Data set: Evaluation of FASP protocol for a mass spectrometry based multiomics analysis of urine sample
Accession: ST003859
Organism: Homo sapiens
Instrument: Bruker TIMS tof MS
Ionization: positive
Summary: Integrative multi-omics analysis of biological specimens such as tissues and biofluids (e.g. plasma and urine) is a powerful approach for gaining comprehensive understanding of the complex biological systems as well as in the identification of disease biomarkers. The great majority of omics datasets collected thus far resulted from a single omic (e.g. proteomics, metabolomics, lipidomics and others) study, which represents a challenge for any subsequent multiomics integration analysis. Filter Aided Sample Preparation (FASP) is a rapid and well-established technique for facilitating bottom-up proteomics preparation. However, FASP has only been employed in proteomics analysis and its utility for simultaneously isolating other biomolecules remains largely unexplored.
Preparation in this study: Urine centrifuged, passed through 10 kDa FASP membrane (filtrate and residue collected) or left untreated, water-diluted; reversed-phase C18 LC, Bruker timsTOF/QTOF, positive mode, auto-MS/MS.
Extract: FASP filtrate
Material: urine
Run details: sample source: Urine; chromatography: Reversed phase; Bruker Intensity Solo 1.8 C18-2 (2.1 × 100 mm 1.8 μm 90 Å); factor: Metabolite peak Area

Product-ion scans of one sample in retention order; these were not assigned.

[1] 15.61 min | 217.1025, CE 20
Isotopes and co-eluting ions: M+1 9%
67.922 (30%); 119.071 (100%); 120.839 (30%); 183.896 (30%)

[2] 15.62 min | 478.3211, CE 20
44.687 (13%); 51.452 (13%); 75.195 (13%); 97.099 (68%); 102.282 (13%); 102.427 (13%); 107.580 (13%); 109.314 (13%); 110.393 (13%); 120.599 (13%); 124.995 (54%); 136.358 (13%); 138.703 (13%); 163.541 (15%); 164.915 (54%); 165.160 (56%); 232.072 (47%); 337.170 (51%); 340.262 (90%); 365.301 (51%); 427.494 (13%); 478.319 (100%)

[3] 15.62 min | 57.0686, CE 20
42.033 (100%)

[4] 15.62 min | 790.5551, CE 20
57.069 (6%); 86.097 (3%); 110.101 (3%); 124.998 (6%); 133.063 (3%); 146.980 (4%); 173.132 (3%); 184.071 (100%); 185.074 (28%); 186.075 (6%); 194.998 (4%); 542.481 (4%); 603.526 (6%); 605.540 (11%); 606.548 (11%); 607.554 (3%); 742.552 (3%); 755.534 (4%); 780.540 (4%); 788.601 (28%); 788.660 (23%); 790.567 (7%)

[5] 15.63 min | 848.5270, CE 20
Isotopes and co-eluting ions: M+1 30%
143.083 (23%); 146.979 (32%); 147.005 (14%); 184.070 (100%); 224.061 (28%); 226.948 (36%); 233.221 (36%); 299.052 (14%); 426.094 (18%); 435.074 (19%); 444.258 (27%); 465.239 (37%); 590.472 (14%); 591.564 (18%); 597.475 (57%); 598.480 (57%); 600.501 (23%); 625.521 (15%); 664.549 (17%); 664.586 (21%); 665.502 (17%); 666.507 (18%); 666.605 (15%); 667.609 (39%); 722.469 (17%); 724.492 (17%); 737.438 (14%); 780.536 (70%); 781.540 (68%); 782.549 (37%); 789.492 (16%); 801.043 (23%); 833.842 (19%); 835.645 (19%); 840.022 (19%); 848.532 (24%)

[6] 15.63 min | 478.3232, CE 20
99.998 (29%); 104.022 (29%); 136.930 (97%); 142.939 (100%); 219.067 (65%); 232.005 (29%); 248.813 (29%); 284.159 (29%); 311.297 (77%); 338.273 (32%); 407.355 (29%); 426.425 (29%); 448.408 (29%); 475.450 (29%); 478.325 (55%)

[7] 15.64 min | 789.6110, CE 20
124.998 (5%); 184.071 (100%); 185.074 (14%); 186.076 (4%); 605.544 (5%); 787.593 (18%); 787.656 (10%); 789.610 (4%)

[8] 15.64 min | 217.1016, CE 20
50.050 (16%); 57.070 (95%); 71.048 (16%); 80.946 (100%); 131.109 (16%); 167.024 (16%); 196.078 (16%)

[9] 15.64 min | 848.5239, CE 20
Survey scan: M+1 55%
135.002 (41%); 162.950 (28%); 212.906 (21%); 465.231 (23%); 502.315 (26%); 575.496 (65%); 576.500 (45%); 598.469 (29%); 599.484 (21%); 648.561 (21%); 650.503 (31%); 664.015 (26%); 665.505 (24%); 665.732 (25%); 666.502 (69%); 666.571 (29%); 668.516 (36%); 721.474 (36%); 721.499 (28%); 722.479 (34%); 724.508 (29%); 780.542 (100%); 781.540 (44%); 782.558 (48%); 783.560 (56%); 787.607 (26%); 789.594 (24%); 790.499 (22%); 800.536 (34%); 800.861 (36%); 815.965 (32%); 828.522 (19%); 828.619 (21%); 846.522 (19%); 846.542 (32%); 848.523 (86%)

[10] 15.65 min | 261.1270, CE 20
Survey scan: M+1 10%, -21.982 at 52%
104.885 (5%); 116.890 (5%); 190.080 (32%); 195.796 (5%); 261.125 (100%)

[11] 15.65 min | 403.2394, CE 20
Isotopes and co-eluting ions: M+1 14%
58.071 (46%); 81.068 (44%); 93.102 (6%); 108.132 (6%); 121.845 (6%); 140.184 (6%); 140.983 (28%); 184.072 (20%); 185.072 (26%); 206.044 (6%); 209.094 (38%); 254.108 (25%); 264.266 (22%); 274.121 (6%); 276.910 (6%); 297.242 (29%); 299.837 (6%); 303.841 (6%); 340.291 (6%); 343.680 (6%); 383.988 (6%); 403.235 (100%)

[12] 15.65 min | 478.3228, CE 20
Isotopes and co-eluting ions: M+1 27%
43.054 (100%); 135.960 (12%); 155.008 (74%); 217.175 (12%); 227.171 (12%); 282.234 (12%); 308.290 (40%); 312.220 (36%); 318.992 (38%); 320.293 (12%); 332.912 (15%); 368.187 (12%); 411.279 (56%); 423.723 (12%); 446.992 (12%); 449.547 (12%); 454.456 (12%)
